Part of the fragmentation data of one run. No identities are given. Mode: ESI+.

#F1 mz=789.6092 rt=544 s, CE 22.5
pic 184.0734 intensité 999
pic 185.0770 intensité 314
pic 186.0779 intensité 212
pic 789.6111 intensité 74

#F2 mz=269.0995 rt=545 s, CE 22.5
pic 86.9683 intensité 14
pic 100.0441 intensité 14
pic 116.1428 intensité 15
pic 141.1789 intensité 15
pic 149.0235 intensité 29
pic 269.0993 intensité 999

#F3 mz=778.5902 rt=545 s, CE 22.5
pic 116.1434 intensité 999
pic 184.0733 intensité 184
pic 185.0771 intensité 46
pic 186.0773 intensité 40
pic 593.5505 intensité 376

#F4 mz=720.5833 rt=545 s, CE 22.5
pic 184.0735 intensité 999
pic 185.0768 intensité 205
pic 186.0779 intensité 86
pic 577.5158 intensité 52
pic 578.5225 intensité 105
pic 579.5266 intensité 658
pic 720.5876 intensité 178

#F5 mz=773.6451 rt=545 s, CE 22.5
pic 184.0734 intensité 999
pic 185.0770 intensité 69

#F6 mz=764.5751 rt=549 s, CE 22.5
pic 102.1278 intensité 999
pic 184.0733 intensité 144
pic 185.0769 intensité 37

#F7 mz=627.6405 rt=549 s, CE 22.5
pic 88.1121 intensité 999

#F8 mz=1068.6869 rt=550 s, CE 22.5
pic 247.2413 intensité 33
pic 252.2685 intensité 137
pic 264.2685 intensité 891
pic 282.2799 intensité 76
pic 382.3693 intensité 41
pic 616.6021 intensité 243
pic 628.6021 intensité 999
pic 630.6158 intensité 106
pic 646.6136 intensité 727
pic 808.6648 intensité 33
pic 970.7178 intensité 240

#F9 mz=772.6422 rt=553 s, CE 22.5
pic 184.0735 intensité 999
pic 185.0771 intensité 119
pic 196.0738 intensité 36
pic 577.5203 intensité 145
pic 629.5528 intensité 45
pic 630.5546 intensité 77
pic 631.5571 intensité 564

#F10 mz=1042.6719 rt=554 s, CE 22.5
pic 247.2400 intensité 40
pic 252.2687 intensité 159
pic 264.2687 intensité 839
pic 282.2793 intensité 63
pic 356.3512 intensité 126
pic 590.5835 intensité 218
pic 602.5878 intensité 999
pic 604.6021 intensité 78
pic 620.5975 intensité 856
pic 687.9962 intensité 40
pic 782.6602 intensité 40
pic 927.2125 intensité 40
pic 927.4306 intensité 43
pic 944.7006 intensité 323

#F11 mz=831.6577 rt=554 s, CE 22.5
pic 81.8740 intensité 33
pic 88.1123 intensité 253
pic 184.0736 intensité 204
pic 603.5356 intensité 999
pic 828.3997 intensité 44

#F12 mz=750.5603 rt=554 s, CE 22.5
pic 88.1121 intensité 999
pic 184.0732 intensité 122
pic 185.0766 intensité 48

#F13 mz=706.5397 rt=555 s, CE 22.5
pic 78.9537 intensité 37
pic 184.0735 intensité 999
pic 565.5206 intensité 930
pic 591.5372 intensité 69

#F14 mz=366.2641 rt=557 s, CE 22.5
pic 88.1122 intensité 999

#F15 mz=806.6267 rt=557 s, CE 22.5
pic 88.1123 intensité 37
pic 184.0735 intensité 999
pic 530.6064 intensité 31
pic 652.0740 intensité 31
pic 665.5472 intensité 349
pic 733.1976 intensité 31
pic 806.6268 intensité 48

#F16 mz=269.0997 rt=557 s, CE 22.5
pic 75.0152 intensité 12
pic 78.9496 intensité 12
pic 87.9726 intensité 16
pic 109.0994 intensité 16
pic 116.1434 intensité 70
pic 149.0234 intensité 61
pic 234.8917 intensité 20
pic 269.0994 intensité 999

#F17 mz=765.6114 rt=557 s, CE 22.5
pic 60.0812 intensité 38
pic 102.1278 intensité 999
pic 103.1310 intensité 156
pic 164.0085 intensité 34
pic 184.0733 intensité 849
pic 185.0770 intensité 364
pic 186.0775 intensité 227
pic 765.6019 intensité 54

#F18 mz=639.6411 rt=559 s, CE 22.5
pic 88.1122 intensité 999

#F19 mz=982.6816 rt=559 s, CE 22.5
pic 98.0138 intensité 23
pic 313.8562 intensité 26
pic 336.0576 intensité 28
pic 589.4325 intensité 29
pic 933.5343 intensité 29
pic 982.6795 intensité 999

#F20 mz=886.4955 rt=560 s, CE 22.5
pic 788.5175 intensité 999
pic 799.5141 intensité 32

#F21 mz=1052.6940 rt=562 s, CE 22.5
pic 252.2690 intensité 51
pic 264.2686 intensité 999
pic 282.2784 intensité 60
pic 394.1476 intensité 32
pic 437.3821 intensité 44
pic 443.4062 intensité 43
pic 600.6080 intensité 56
pic 612.6061 intensité 223
pic 630.6183 intensité 756
pic 792.6701 intensité 154
pic 954.7252 intensité 290

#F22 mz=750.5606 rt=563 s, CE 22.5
pic 88.1121 intensité 999
pic 184.0732 intensité 41

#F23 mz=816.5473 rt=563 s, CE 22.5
pic 86.9273 intensité 49
pic 120.9663 intensité 55
pic 135.9417 intensité 57
pic 145.9983 intensité 51
pic 164.0082 intensité 605
pic 184.0740 intensité 76
pic 341.3038 intensité 202
pic 388.4431 intensité 56
pic 627.6495 intensité 51
pic 631.5632 intensité 789
pic 653.5460 intensité 251
pic 675.5323 intensité 999
pic 773.5067 intensité 382
pic 816.5493 intensité 629

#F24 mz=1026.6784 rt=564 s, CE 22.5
pic 252.2683 intensité 53
pic 264.2686 intensité 999
pic 282.2795 intensité 55
pic 571.2527 intensité 35
pic 574.5905 intensité 35
pic 586.5911 intensité 246
pic 604.6041 intensité 636
pic 654.2495 intensité 31
pic 766.6532 intensité 40
pic 862.9269 intensité 32
pic 928.6993 intensité 252
pic 928.8848 intensité 50
pic 941.1309 intensité 37

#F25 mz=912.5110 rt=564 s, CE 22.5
pic 814.5321 intensité 999

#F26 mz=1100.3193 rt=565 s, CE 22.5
pic 300.0923 intensité 733
pic 315.2560 intensité 999
pic 342.1541 intensité 697
pic 533.8397 intensité 669
pic 597.7821 intensité 610
pic 621.2358 intensité 681
pic 766.5546 intensité 704
pic 918.4185 intensité 754
pic 952.2602 intensité 854
pic 1018.2198 intensité 757

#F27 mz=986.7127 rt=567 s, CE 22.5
pic 75.0197 intensité 144
pic 108.0098 intensité 157
pic 124.9585 intensité 183
pic 137.8302 intensité 166
pic 262.2538 intensité 809
pic 264.2677 intensité 160
pic 332.9944 intensité 162
pic 348.2192 intensité 188
pic 416.2786 intensité 162
pic 626.5874 intensité 999
pic 644.5948 intensité 793

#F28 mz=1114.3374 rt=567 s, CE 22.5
pic 86.9021 intensité 658
pic 196.9411 intensité 805
pic 354.2255 intensité 999
pic 388.8495 intensité 760
pic 407.3234 intensité 695
pic 729.1863 intensité 845
pic 918.4641 intensité 868

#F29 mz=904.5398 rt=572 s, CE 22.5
pic 86.0967 intensité 81
pic 146.9812 intensité 132
pic 184.0734 intensité 367
pic 248.9608 intensité 45
pic 601.5126 intensité 214
pic 725.5054 intensité 263
pic 784.5818 intensité 999
pic 785.0668 intensité 63
pic 795.5729 intensité 57

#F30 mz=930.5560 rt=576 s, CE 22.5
pic 86.0965 intensité 45
pic 90.0669 intensité 46
pic 146.9820 intensité 195
pic 172.9218 intensité 32
pic 184.0732 intensité 40
pic 285.7787 intensité 31
pic 493.7073 intensité 33
pic 605.5542 intensité 59
pic 627.5341 intensité 395
pic 751.5233 intensité 384
pic 755.3273 intensité 34
pic 810.5975 intensité 999

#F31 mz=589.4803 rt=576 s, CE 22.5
pic 464.7837 intensité 17
pic 589.4810 intensité 999

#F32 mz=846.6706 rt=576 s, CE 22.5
pic 184.0734 intensité 999
pic 359.6958 intensité 34
pic 705.5829 intensité 60
pic 788.6190 intensité 249
pic 792.5646 intensité 36

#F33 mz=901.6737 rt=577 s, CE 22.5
pic 184.0734 intensité 999
pic 788.6194 intensité 212

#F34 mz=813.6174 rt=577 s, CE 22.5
pic 184.0734 intensité 999
pic 185.0768 intensité 98

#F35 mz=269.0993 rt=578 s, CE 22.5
pic 57.0484 intensité 16
pic 119.9364 intensité 18
pic 149.0231 intensité 43
pic 251.1996 intensité 24
pic 269.0995 intensité 999

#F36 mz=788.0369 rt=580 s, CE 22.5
pic 184.0734 intensité 999

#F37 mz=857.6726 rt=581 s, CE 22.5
pic 69.9502 intensité 33
pic 88.1121 intensité 424
pic 341.3031 intensité 177
pic 629.5509 intensité 999

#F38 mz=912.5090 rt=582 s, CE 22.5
pic 814.3871 intensité 32
pic 814.5347 intensité 999

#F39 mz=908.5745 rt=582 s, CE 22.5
pic 146.9817 intensité 160
pic 417.3213 intensité 101
pic 605.5482 intensité 124
pic 627.5342 intensité 196
pic 702.5831 intensité 87
pic 751.5210 intensité 452
pic 810.5998 intensité 999

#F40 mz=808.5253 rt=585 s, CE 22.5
pic 61.9866 intensité 104
pic 179.9826 intensité 999
pic 184.0740 intensité 735
pic 323.7251 intensité 130
pic 765.4797 intensité 462
pic 808.5186 intensité 880

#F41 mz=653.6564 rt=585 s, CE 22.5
pic 88.1121 intensité 999

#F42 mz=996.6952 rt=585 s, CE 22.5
pic 75.9370 intensité 24
pic 82.0662 intensité 23
pic 110.0380 intensité 30
pic 229.7730 intensité 31
pic 468.8803 intensité 30
pic 782.4391 intensité 29
pic 794.3455 intensité 31
pic 901.6942 intensité 35
pic 920.3969 intensité 37
pic 996.6971 intensité 999

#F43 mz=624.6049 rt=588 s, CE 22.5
pic 59.0607 intensité 999
pic 88.1123 intensité 71
pic 345.3018 intensité 30
pic 409.4271 intensité 36

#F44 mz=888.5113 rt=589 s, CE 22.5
pic 790.3928 intensité 32
pic 790.5338 intensité 999

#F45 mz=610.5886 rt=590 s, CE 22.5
pic 63.9448 intensité 55
pic 81.0700 intensité 47
pic 95.0855 intensité 62
pic 109.1012 intensité 43
pic 236.2372 intensité 59
pic 245.2265 intensité 44
pic 263.2375 intensité 45
pic 264.2684 intensité 107
pic 311.2580 intensité 479
pic 313.2736 intensité 631
pic 337.2735 intensité 456
pic 339.2892 intensité 782
pic 548.5411 intensité 99
pic 575.5034 intensité 999

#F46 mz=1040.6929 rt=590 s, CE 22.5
pic 121.0169 intensité 53
pic 231.0149 intensité 52
pic 252.2710 intensité 81
pic 264.2685 intensité 999
pic 282.2798 intensité 58
pic 553.0004 intensité 57
pic 570.9054 intensité 54
pic 600.6071 intensité 260
pic 602.6137 intensité 59
pic 603.7046 intensité 59
pic 617.5558 intensité 52
pic 618.6189 intensité 747
pic 780.6738 intensité 84
pic 942.7161 intensité 269

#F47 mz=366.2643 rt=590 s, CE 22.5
pic 88.1122 intensité 999
pic 91.2331 intensité 40

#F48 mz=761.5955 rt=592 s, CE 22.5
pic 184.0735 intensité 999

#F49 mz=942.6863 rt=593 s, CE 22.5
pic 121.0043 intensité 40
pic 184.0727 intensité 136
pic 195.7816 intensité 52
pic 387.6553 intensité 55
pic 589.1361 intensité 51
pic 714.4033 intensité 48
pic 901.8740 intensité 53
pic 942.6843 intensité 999

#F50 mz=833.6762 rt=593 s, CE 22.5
pic 88.1121 intensité 401
pic 184.0734 intensité 139
pic 411.2689 intensité 42
pic 605.5507 intensité 999

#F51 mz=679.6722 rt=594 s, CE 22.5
pic 60.0812 intensité 30
pic 88.1122 intensité 999

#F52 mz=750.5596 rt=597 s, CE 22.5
pic 88.1121 intensité 999

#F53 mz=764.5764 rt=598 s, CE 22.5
pic 88.0168 intensité 30
pic 102.1279 intensité 999
pic 149.8777 intensité 32
pic 170.1259 intensité 32
pic 184.0734 intensité 336
pic 185.0765 intensité 141
pic 314.2703 intensité 32
pic 419.8603 intensité 40

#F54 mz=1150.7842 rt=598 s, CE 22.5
pic 264.2685 intensité 654
pic 282.2774 intensité 115
pic 308.8958 intensité 104
pic 399.0334 intensité 132
pic 438.8664 intensité 105
pic 535.6005 intensité 109
pic 628.6043 intensité 703
pic 646.6159 intensité 999

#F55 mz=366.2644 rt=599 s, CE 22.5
pic 88.1122 intensité 999

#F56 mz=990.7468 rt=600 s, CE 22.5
pic 77.0594 intensité 40
pic 95.1025 intensité 51
pic 132.9397 intensité 49
pic 252.2682 intensité 196
pic 264.2689 intensité 748
pic 282.2794 intensité 119
pic 618.6174 intensité 206
pic 630.6186 intensité 707
pic 632.6314 intensité 60
pic 648.6291 intensité 999
pic 666.6379 intensité 265
pic 739.1147 intensité 56
pic 892.5687 intensité 72

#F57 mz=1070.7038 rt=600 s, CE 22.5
pic 252.2701 intensité 206
pic 264.2686 intensité 999
pic 618.6174 intensité 281
pic 630.6166 intensité 959
pic 632.6321 intensité 111
pic 648.6282 intensité 906
pic 795.5728 intensité 60
pic 810.6771 intensité 62
pic 972.7313 intensité 95

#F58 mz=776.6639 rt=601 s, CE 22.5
pic 184.0734 intensité 999
pic 185.0770 intensité 120
pic 186.0782 intensité 84

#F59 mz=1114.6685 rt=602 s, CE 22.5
pic 86.8981 intensité 21
pic 123.8538 intensité 36
pic 134.9164 intensité 18
pic 296.9433 intensité 26
pic 309.7057 intensité 23
pic 420.8165 intensité 23
pic 474.2615 intensité 25
pic 702.3696 intensité 27
pic 1049.6726 intensité 24
pic 1114.6648 intensité 999

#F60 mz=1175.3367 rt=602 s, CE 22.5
pic 305.1752 intensité 923
pic 339.2976 intensité 844
pic 407.1614 intensité 891
pic 656.5231 intensité 999

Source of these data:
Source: Homo sapiens
Instrument: Thermo Q Exactive Orbitrap
Method: Reversed phase; Acquity CSH C18 (100 x 2.1mm, 1.7um)
Material: HepG2 cells
Treatment: untreated control
Strain: HepG2
Time: 24 h
This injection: variable: Control
Dataset: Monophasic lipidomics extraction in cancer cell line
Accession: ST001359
